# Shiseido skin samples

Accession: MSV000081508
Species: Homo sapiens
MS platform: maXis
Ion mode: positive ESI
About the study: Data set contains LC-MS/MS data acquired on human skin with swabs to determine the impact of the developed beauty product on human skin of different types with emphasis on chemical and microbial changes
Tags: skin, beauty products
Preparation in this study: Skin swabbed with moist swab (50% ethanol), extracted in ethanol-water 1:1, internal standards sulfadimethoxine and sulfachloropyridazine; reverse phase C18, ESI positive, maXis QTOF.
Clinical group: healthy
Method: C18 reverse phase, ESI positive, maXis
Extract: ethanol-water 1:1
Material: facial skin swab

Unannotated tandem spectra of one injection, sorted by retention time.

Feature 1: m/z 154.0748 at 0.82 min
[154.074, 100]; [96.033, 9]; [144.029, 7]; [134.059, 7]; [105.038, 4]
[115.008, 4]; [137.101, 3]; [125.052, 3]; [107.089, 2]; [117.939, 2]

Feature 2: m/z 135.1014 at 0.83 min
[117.092, 100]; [135.100, 56]; [118.094, 13]; [131.975, 10]

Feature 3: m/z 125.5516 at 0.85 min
[105.041, 100]; [96.033, 46]; [116.050, 38]; [106.042, 37]; [88.938, 27]
[120.978, 22]

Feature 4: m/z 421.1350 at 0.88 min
[287.042, 100]; [305.052, 72]; [241.038, 64]; [211.064, 38]; [421.133, 22]
[157.080, 21]; [191.061, 19]; [211.001, 16]; [307.149, 16]; [213.066, 13]

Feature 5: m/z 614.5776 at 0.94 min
[547.526, 100]; [154.074, 91]; [548.027, 41]; [556.537, 30]; [155.073, 26]
[209.069, 26]; [254.990, 25]; [557.523, 25]; [553.380, 22]; [390.049, 22]

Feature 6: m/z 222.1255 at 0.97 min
[154.075, 100]; [105.037, 15]; [134.060, 9]; [125.052, 5]; [114.046, 4]
[155.076, 3]; [209.068, 3]; [89.061, 3]; [133.019, 3]; [124.043, 3]

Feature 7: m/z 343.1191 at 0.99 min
[307.143, 100]; [227.036, 66]; [209.071, 41]; [245.045, 40]; [343.121, 36]
[308.148, 29]; [191.057, 24]; [209.037, 19]; [204.983, 17]; [115.007, 16]

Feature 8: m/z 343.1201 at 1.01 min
[307.142, 100]; [209.071, 42]; [191.057, 38]; [227.033, 35]; [343.118, 23]
[157.083, 20]; [308.153, 19]; [136.073, 16]; [151.028, 14]; [189.041, 14]

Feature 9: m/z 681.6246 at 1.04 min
[154.074, 100]; [547.529, 69]; [556.533, 12]; [528.930, 10]; [307.144, 10]
[614.571, 8]; [151.028, 7]; [171.034, 7]; [306.862, 6]; [247.076, 6]

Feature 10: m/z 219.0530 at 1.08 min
[219.055, 100]; [154.076, 88]; [209.070, 67]; [191.061, 28]; [207.051, 18]
[171.036, 15]; [158.090, 14]; [209.168, 10]; [207.102, 10]; [149.014, 9]

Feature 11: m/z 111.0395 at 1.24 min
[78.001, 100]; [88.022, 83]

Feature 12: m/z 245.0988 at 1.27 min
[245.100, 100]; [187.112, 14]; [182.014, 11]; [199.076, 9]; [227.051, 8]
[82.918, 2]; [161.878, 2]

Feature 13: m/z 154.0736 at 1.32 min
[154.074, 100]; [132.044, 93]; [125.056, 54]; [92.131, 46]; [90.947, 40]
[125.020, 37]; [117.998, 30]; [125.000, 26]; [103.012, 7]

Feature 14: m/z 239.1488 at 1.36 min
[239.152, 100]; [89.059, 68]; [133.085, 56]; [196.125, 36]; [209.034, 25]
[191.060, 22]; [223.036, 21]; [210.074, 17]; [216.969, 15]

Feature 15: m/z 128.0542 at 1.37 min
[105.037, 100]; [101.007, 26]

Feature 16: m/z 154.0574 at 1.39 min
[154.056, 100]; [106.960, 17]; [125.002, 15]; [127.074, 12]

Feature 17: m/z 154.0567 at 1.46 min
[154.054, 100]; [125.002, 26]; [136.071, 26]; [141.055, 16]; [106.992, 15]
[137.015, 14]; [119.063, 12]; [134.141, 5]

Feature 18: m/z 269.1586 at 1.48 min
[234.955, 100]; [252.961, 94]; [204.917, 58]; [223.119, 39]; [245.062, 36]
[245.043, 33]; [214.921, 32]; [89.067, 30]; [209.067, 29]; [118.092, 28]

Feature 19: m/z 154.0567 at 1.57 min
[154.056, 100]; [127.051, 11]; [119.036, 9]; [125.001, 9]; [116.976, 6]
[136.955, 6]; [132.039, 3]; [77.017, 2]

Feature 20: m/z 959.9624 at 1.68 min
[959.976, 100]; [732.838, 37]; [677.958, 34]; [900.160, 31]; [490.442, 30]
[819.241, 29]; [957.995, 26]; [670.178, 25]; [698.963, 24]; [614.381, 21]

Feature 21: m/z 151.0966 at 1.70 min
[151.093, 100]; [134.990, 78]; [90.976, 51]; [135.099, 48]; [109.090, 31]
[113.984, 8]

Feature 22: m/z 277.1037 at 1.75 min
[277.103, 100]; [234.950, 22]; [233.140, 21]; [250.957, 21]; [230.111, 15]
[198.923, 14]; [257.980, 13]; [266.950, 13]; [255.898, 12]; [237.069, 11]

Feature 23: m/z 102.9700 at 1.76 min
[84.960, 100]; [88.027, 54]; [91.029, 28]; [100.031, 28]

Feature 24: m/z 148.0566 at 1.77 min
[148.056, 100]; [139.050, 41]; [120.952, 21]; [145.019, 16]; [102.971, 14]
[84.959, 14]; [121.065, 10]

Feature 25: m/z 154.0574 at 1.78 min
[154.058, 100]; [132.045, 49]; [104.033, 32]; [106.994, 25]; [125.015, 23]
[127.073, 8]

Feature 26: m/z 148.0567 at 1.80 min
[96.035, 100]; [105.038, 92]; [114.043, 66]; [125.022, 46]; [130.967, 43]
[112.953, 42]; [87.044, 41]; [101.027, 37]; [124.972, 37]; [115.003, 35]

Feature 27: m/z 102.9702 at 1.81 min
[102.969, 100]; [97.029, 78]; [84.958, 70]; [97.040, 66]; [88.021, 16]

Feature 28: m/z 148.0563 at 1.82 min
[139.053, 100]; [133.014, 38]; [130.017, 35]

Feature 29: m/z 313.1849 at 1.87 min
[313.181, 100]; [145.084, 38]; [101.059, 37]; [89.061, 32]; [294.917, 32]
[151.098, 27]; [215.168, 24]; [225.138, 24]; [291.296, 24]; [125.059, 21]

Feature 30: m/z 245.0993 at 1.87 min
[245.096, 100]; [184.110, 18]; [237.059, 15]; [229.008, 14]; [168.007, 12]
[228.105, 12]; [147.022, 11]; [182.089, 11]; [225.012, 7]; [181.114, 6]

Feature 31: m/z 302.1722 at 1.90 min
[283.175, 100]; [247.091, 69]; [209.048, 63]; [254.949, 55]; [269.911, 55]
[290.930, 54]; [285.276, 50]; [260.914, 47]; [255.880, 46]; [284.177, 45]

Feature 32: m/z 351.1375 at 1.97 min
[351.134, 100]; [276.919, 28]; [219.053, 26]; [190.074, 23]; [349.228, 23]
[313.203, 22]; [194.910, 21]; [324.062, 18]; [269.109, 17]; [120.070, 16]

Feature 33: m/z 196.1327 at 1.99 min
[196.134, 100]; [176.979, 33]; [179.093, 17]; [178.986, 13]; [167.053, 13]
[135.080, 12]; [138.072, 12]; [192.979, 10]; [133.089, 10]; [158.970, 10]

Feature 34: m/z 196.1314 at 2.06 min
[196.133, 100]; [133.077, 16]; [154.118, 15]; [174.967, 13]; [176.976, 12]
[153.049, 11]; [84.959, 11]; [95.087, 9]; [177.010, 9]; [179.131, 9]

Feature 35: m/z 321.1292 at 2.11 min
[321.130, 100]; [136.076, 10]; [277.088, 3]; [213.094, 3]; [123.082, 2]
[304.993, 2]; [131.069, 2]; [137.077, 2]; [286.143, 2]; [311.156, 2]

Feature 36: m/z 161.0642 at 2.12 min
[161.065, 100]; [139.052, 19]; [126.042, 6]; [148.059, 3]; [117.039, 1]
[84.961, 1]; [102.987, 1]; [100.990, 1]; [141.957, 1]; [95.024, 1]

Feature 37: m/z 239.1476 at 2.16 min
[181.081, 100]; [195.123, 48]; [133.093, 30]; [191.091, 24]; [221.069, 20]
[134.091, 19]; [208.016, 15]; [221.115, 8]; [179.182, 5]

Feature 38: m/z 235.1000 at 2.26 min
[235.102, 100]; [219.055, 22]; [182.067, 13]; [213.086, 11]; [160.056, 8]
[189.053, 7]; [177.090, 6]; [169.067, 5]; [209.068, 5]; [145.053, 5]

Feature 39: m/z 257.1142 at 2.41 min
[257.115, 100]; [204.084, 23]; [182.067, 21]; [167.061, 16]; [226.094, 15]
[239.156, 12]; [154.059, 9]; [160.053, 9]; [213.092, 8]; [235.098, 6]

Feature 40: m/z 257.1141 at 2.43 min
[257.114, 100]; [182.065, 14]; [204.080, 14]; [235.101, 10]; [239.149, 8]
[160.043, 8]; [145.053, 7]; [167.066, 6]; [176.071, 6]; [200.084, 5]

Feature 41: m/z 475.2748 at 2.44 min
[475.278, 100]; [145.086, 29]; [101.060, 22]; [392.782, 12]; [133.083, 12]
[89.061, 12]; [460.162, 11]; [416.849, 11]; [369.210, 11]; [107.074, 11]

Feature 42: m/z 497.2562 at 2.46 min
[409.169, 100]; [497.261, 86]; [371.228, 18]; [450.998, 14]; [454.955, 14]
[410.169, 13]; [233.076, 12]; [380.846, 12]; [456.256, 10]; [365.153, 10]

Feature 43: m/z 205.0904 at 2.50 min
[205.090, 100]; [183.075, 80]; [161.069, 23]; [163.037, 16]; [177.022, 16]
[154.994, 16]; [121.068, 15]; [186.936, 14]; [145.016, 14]; [187.113, 10]

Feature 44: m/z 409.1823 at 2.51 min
[409.186, 100]; [407.185, 56]; [388.889, 40]; [300.818, 31]; [400.155, 28]
[193.135, 24]; [312.200, 22]; [407.300, 22]; [279.205, 21]; [352.870, 21]

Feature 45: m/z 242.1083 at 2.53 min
[242.109, 100]; [167.064, 16]; [196.914, 15]; [100.046, 15]; [133.956, 13]
[139.053, 12]; [198.077, 12]; [100.989, 12]; [223.052, 11]; [174.076, 11]

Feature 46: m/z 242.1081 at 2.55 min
[242.108, 100]; [167.068, 81]; [220.099, 57]; [161.062, 45]; [124.990, 41]
[207.136, 39]; [195.057, 30]; [130.045, 24]; [189.071, 9]; [224.062, 7]

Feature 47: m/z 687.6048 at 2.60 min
[227.104, 100]; [205.090, 25]; [228.104, 12]; [680.611, 12]; [500.830, 10]
[196.086, 10]; [183.072, 9]; [174.069, 9]; [507.726, 9]; [363.115, 8]

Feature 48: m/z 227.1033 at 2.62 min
[227.104, 100]; [205.092, 27]; [161.064, 15]; [113.019, 11]; [183.078, 9]
[189.043, 8]; [163.020, 5]; [189.962, 5]; [148.055, 5]; [162.138, 5]

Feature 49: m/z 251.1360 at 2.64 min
[234.952, 100]; [191.104, 83]; [192.108, 43]; [251.135, 30]; [143.002, 15]
[249.054, 12]; [209.062, 12]; [227.951, 9]; [216.945, 9]; [233.078, 9]

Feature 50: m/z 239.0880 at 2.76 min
[239.089, 100]; [216.968, 19]; [109.102, 17]; [151.094, 17]; [89.063, 14]
[221.135, 14]; [189.040, 13]; [209.075, 13]; [223.129, 11]; [111.081, 11]

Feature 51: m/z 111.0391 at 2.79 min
[88.021, 100]; [91.023, 96]; [109.042, 63]; [87.003, 24]

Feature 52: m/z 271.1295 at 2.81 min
[271.130, 100]; [249.115, 29]; [205.094, 8]; [227.104, 7]; [233.070, 7]
[207.053, 5]; [251.084, 5]; [234.951, 4]; [189.048, 4]; [196.085, 3]

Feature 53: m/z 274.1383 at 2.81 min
[193.064, 100]; [264.149, 63]; [243.745, 59]; [161.083, 56]; [175.054, 53]
[257.245, 51]; [200.997, 47]; [155.019, 46]; [159.076, 46]; [209.946, 31]

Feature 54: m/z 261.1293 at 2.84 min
[261.132, 100]; [123.119, 15]; [190.092, 10]; [176.907, 9]; [232.958, 7]
[95.084, 6]; [219.057, 5]; [149.128, 5]; [215.033, 5]; [192.936, 3]

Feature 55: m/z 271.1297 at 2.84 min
[234.950, 100]; [252.957, 34]; [161.074, 29]; [209.009, 25]; [209.032, 22]
[216.936, 19]; [134.059, 19]; [218.859, 18]; [252.116, 17]; [175.122, 17]

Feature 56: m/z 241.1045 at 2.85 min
[241.103, 100]; [232.994, 18]; [222.074, 16]; [174.090, 10]; [231.084, 10]
[203.911, 10]; [196.125, 7]; [134.091, 7]; [230.010, 7]; [225.102, 7]

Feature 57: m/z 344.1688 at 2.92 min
[254.138, 100]; [344.168, 48]; [255.143, 17]; [326.158, 8]; [327.206, 4]
[307.145, 4]; [227.040, 4]; [95.088, 4]; [342.265, 3]; [327.159, 3]

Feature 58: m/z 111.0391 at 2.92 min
[99.530, 100]; [91.025, 45]; [98.511, 36]

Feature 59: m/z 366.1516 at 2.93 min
[366.147, 100]; [294.097, 34]; [305.996, 32]; [291.176, 31]; [232.088, 28]
[120.085, 27]; [294.133, 25]; [317.092, 25]; [143.106, 24]; [206.058, 24]

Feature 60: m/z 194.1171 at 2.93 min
[194.114, 100]; [176.982, 90]; [174.974, 88]; [158.965, 45]; [177.083, 42]
[175.967, 39]; [117.089, 30]; [181.044, 26]; [122.947, 19]; [133.085, 16]

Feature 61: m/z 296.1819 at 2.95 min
[89.061, 100]; [133.086, 76]; [177.112, 57]; [146.094, 15]; [178.114, 13]
[80.055, 10]; [134.086, 8]; [102.068, 7]; [283.178, 7]; [124.082, 6]

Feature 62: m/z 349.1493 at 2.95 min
[326.146, 100]; [207.053, 23]; [327.162, 12]; [277.096, 11]; [315.659, 9]
[251.080, 8]; [233.067, 8]; [347.142, 8]; [123.119, 7]; [327.125, 7]

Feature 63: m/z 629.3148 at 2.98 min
[627.326, 100]; [629.314, 61]; [412.261, 22]; [470.750, 22]; [366.851, 20]
[389.959, 18]; [374.202, 17]; [457.193, 16]; [310.842, 15]; [627.627, 14]

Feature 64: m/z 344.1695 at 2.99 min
[254.139, 100]; [137.058, 35]; [326.155, 31]; [163.073, 22]; [255.141, 17]
[232.891, 17]; [95.112, 16]; [275.080, 16]; [240.163, 15]; [325.097, 14]

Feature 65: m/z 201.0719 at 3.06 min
[201.073, 100]; [184.967, 13]; [159.967, 12]; [182.116, 7]; [176.982, 6]
[173.064, 5]; [194.982, 5]; [161.015, 4]; [144.182, 1]

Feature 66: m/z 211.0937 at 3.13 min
[95.087, 100]; [195.128, 90]; [157.030, 80]; [175.094, 67]; [113.026, 60]
[170.964, 60]; [178.958, 20]

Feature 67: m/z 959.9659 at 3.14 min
[959.968, 100]; [748.552, 36]; [925.783, 34]; [774.679, 27]; [422.455, 23]
[443.080, 23]; [913.339, 18]; [601.954, 17]; [890.204, 17]; [766.242, 16]

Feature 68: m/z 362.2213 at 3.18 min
[326.233, 100]; [308.225, 30]; [133.084, 25]; [251.200, 20]; [327.242, 18]
[233.187, 15]; [134.088, 12]; [344.243, 9]; [215.189, 8]; [91.075, 8]

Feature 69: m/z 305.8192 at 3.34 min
[110.138, 100]; [247.249, 97]; [205.143, 96]; [233.130, 96]; [269.167, 92]
[259.196, 91]; [211.125, 84]; [145.137, 82]; [255.185, 76]; [270.318, 76]

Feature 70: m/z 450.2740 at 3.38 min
[133.086, 100]; [89.060, 60]; [177.110, 47]; [221.135, 14]; [265.163, 14]
[283.168, 9]; [164.102, 8]; [107.071, 7]; [175.098, 7]; [117.091, 6]

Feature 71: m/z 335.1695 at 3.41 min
[335.170, 100]; [233.069, 22]; [277.096, 16]; [251.082, 11]; [89.063, 8]
[189.042, 7]; [321.121, 7]; [174.073, 7]; [133.089, 6]; [218.096, 6]

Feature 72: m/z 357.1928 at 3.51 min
[133.086, 100]; [89.060, 93]; [177.111, 52]; [283.168, 46]; [221.139, 37]
[311.145, 34]; [102.065, 32]; [265.095, 25]; [269.918, 24]; [196.079, 24]

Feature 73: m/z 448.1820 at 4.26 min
[448.183, 100]; [446.333, 61]; [161.121, 51]; [326.962, 33]; [165.118, 31]
[180.090, 29]; [266.178, 29]; [338.866, 29]; [226.250, 27]; [368.879, 27]

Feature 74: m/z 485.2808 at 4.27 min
[485.278, 100]; [133.087, 89]; [103.076, 39]; [89.062, 33]; [117.091, 27]
[482.780, 24]; [483.312, 18]; [102.067, 17]; [482.277, 15]; [147.100, 14]

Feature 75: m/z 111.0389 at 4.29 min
[99.532, 100]; [98.512, 50]; [108.538, 42]; [100.508, 30]; [88.022, 30]
[91.026, 23]; [90.524, 23]; [99.347, 7]; [89.821, 5]; [106.598, 4]

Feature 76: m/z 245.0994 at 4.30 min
[245.100, 100]; [101.063, 20]; [119.084, 20]; [227.092, 17]; [243.130, 17]
[230.920, 16]; [226.231, 15]; [227.931, 10]; [195.912, 10]; [102.044, 3]

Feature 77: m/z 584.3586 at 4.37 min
[103.076, 100]; [147.101, 73]; [133.087, 28]; [161.115, 27]; [191.128, 23]
[177.106, 17]; [179.122, 15]; [209.141, 13]; [266.743, 12]; [165.118, 12]

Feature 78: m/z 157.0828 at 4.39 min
[157.084, 100]; [124.974, 4]; [123.079, 4]; [102.986, 4]; [102.970, 4]
[115.965, 4]; [138.988, 3]; [120.985, 3]; [100.072, 2]; [133.902, 1]

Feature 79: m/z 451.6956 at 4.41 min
[440.187, 100]; [440.690, 45]; [441.194, 29]; [367.022, 20]; [431.180, 17]
[214.986, 14]; [311.029, 13]; [205.004, 13]; [349.004, 13]; [198.995, 11]

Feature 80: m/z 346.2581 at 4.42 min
[310.234, 100]; [287.198, 89]; [272.235, 82]; [328.245, 81]; [235.203, 60]
[271.235, 60]; [291.861, 55]; [328.035, 52]; [127.080, 48]; [207.078, 47]

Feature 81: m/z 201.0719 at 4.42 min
[201.075, 100]; [165.091, 9]; [149.013, 6]

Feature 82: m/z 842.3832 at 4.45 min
[453.333, 100]; [669.356, 41]; [454.350, 37]; [670.357, 35]; [493.334, 34]
[375.053, 30]; [511.351, 28]; [518.469, 27]; [472.341, 25]; [471.353, 24]

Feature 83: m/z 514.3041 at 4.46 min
[514.303, 100]; [103.076, 20]; [147.101, 16]; [511.823, 13]; [177.108, 7]
[512.312, 6]; [89.062, 6]; [512.352, 6]; [261.127, 6]; [195.113, 6]

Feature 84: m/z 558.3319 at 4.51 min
[558.330, 100]; [103.076, 16]; [555.854, 11]; [177.108, 10]; [147.103, 9]
[117.094, 8]; [133.086, 7]; [556.351, 7]; [191.127, 6]; [161.115, 6]

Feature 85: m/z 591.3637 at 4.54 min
[103.075, 100]; [147.102, 71]; [117.091, 65]; [133.086, 35]; [191.127, 27]
[235.155, 18]; [205.143, 18]; [215.132, 18]; [177.113, 17]; [591.357, 16]

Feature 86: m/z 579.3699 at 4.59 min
[579.372, 100]; [177.114, 6]; [307.235, 6]; [475.476, 6]; [559.310, 5]
[408.118, 5]; [541.189, 5]; [270.912, 5]; [577.359, 5]; [365.248, 5]

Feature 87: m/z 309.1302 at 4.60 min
[309.128, 100]; [281.892, 14]; [232.929, 13]; [175.042, 10]; [216.107, 9]
[274.098, 8]; [289.215, 8]; [184.939, 8]; [138.055, 8]; [230.858, 8]

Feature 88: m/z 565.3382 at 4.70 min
[565.339, 100]; [562.859, 19]; [103.075, 13]; [563.363, 13]; [133.088, 12]
[89.060, 9]; [117.097, 6]; [191.122, 6]; [562.328, 6]; [147.096, 5]

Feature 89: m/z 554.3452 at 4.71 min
[103.075, 100]; [117.091, 68]; [147.101, 42]; [177.113, 41]; [175.097, 28]
[133.084, 27]; [134.088, 20]; [129.091, 18]; [161.114, 16]; [265.166, 16]

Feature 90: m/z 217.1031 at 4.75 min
[217.104, 100]; [95.048, 10]; [209.075, 6]; [105.032, 4]; [158.992, 4]
[188.236, 2]

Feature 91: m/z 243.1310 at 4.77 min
[240.021, 100]; [232.135, 84]; [225.119, 60]; [158.035, 57]; [205.110, 54]
[126.030, 53]; [211.951, 49]; [185.907, 48]; [224.031, 47]; [234.119, 46]

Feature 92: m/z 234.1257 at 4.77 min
[234.128, 100]; [222.020, 74]; [180.112, 53]; [180.917, 52]; [131.061, 41]
[209.955, 33]; [194.958, 10]

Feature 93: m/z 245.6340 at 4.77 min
[232.124, 100]; [176.901, 45]; [196.912, 44]; [235.142, 43]; [234.130, 41]
[222.750, 36]; [205.108, 34]; [229.066, 32]; [227.218, 31]; [164.995, 31]

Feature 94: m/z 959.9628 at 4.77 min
[959.970, 100]; [169.087, 17]; [668.004, 17]; [320.183, 16]; [481.992, 15]
[513.039, 15]; [152.886, 14]; [957.990, 14]; [380.148, 11]; [608.804, 11]

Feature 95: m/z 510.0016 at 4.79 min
[507.495, 100]; [498.487, 72]; [117.090, 36]; [177.118, 34]; [103.071, 29]
[498.992, 27]; [385.900, 20]; [150.979, 20]; [382.200, 19]; [146.098, 19]

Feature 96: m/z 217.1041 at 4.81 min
[217.103, 100]; [195.959, 12]; [193.991, 8]; [192.963, 6]; [84.958, 2]

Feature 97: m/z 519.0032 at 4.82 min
[507.492, 100]; [498.492, 99]; [516.499, 55]; [516.960, 43]; [117.091, 28]
[490.103, 22]; [508.006, 22]; [209.128, 20]; [480.441, 20]; [133.089, 19]

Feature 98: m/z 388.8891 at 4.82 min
[226.213, 100]; [370.880, 98]; [352.282, 65]; [307.361, 50]; [356.194, 49]
[375.051, 46]; [387.236, 45]; [387.286, 40]; [350.855, 37]; [352.874, 35]

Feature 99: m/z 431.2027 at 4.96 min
[133.064, 100]; [297.134, 85]; [298.139, 35]; [119.082, 29]; [307.866, 27]
[316.844, 26]; [171.096, 23]; [368.219, 22]; [431.207, 21]; [257.055, 20]

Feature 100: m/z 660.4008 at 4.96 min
[660.394, 100]; [638.875, 30]; [584.874, 29]; [650.371, 28]; [534.799, 28]
[562.777, 27]; [254.167, 26]; [468.916, 26]; [133.089, 25]; [470.805, 25]
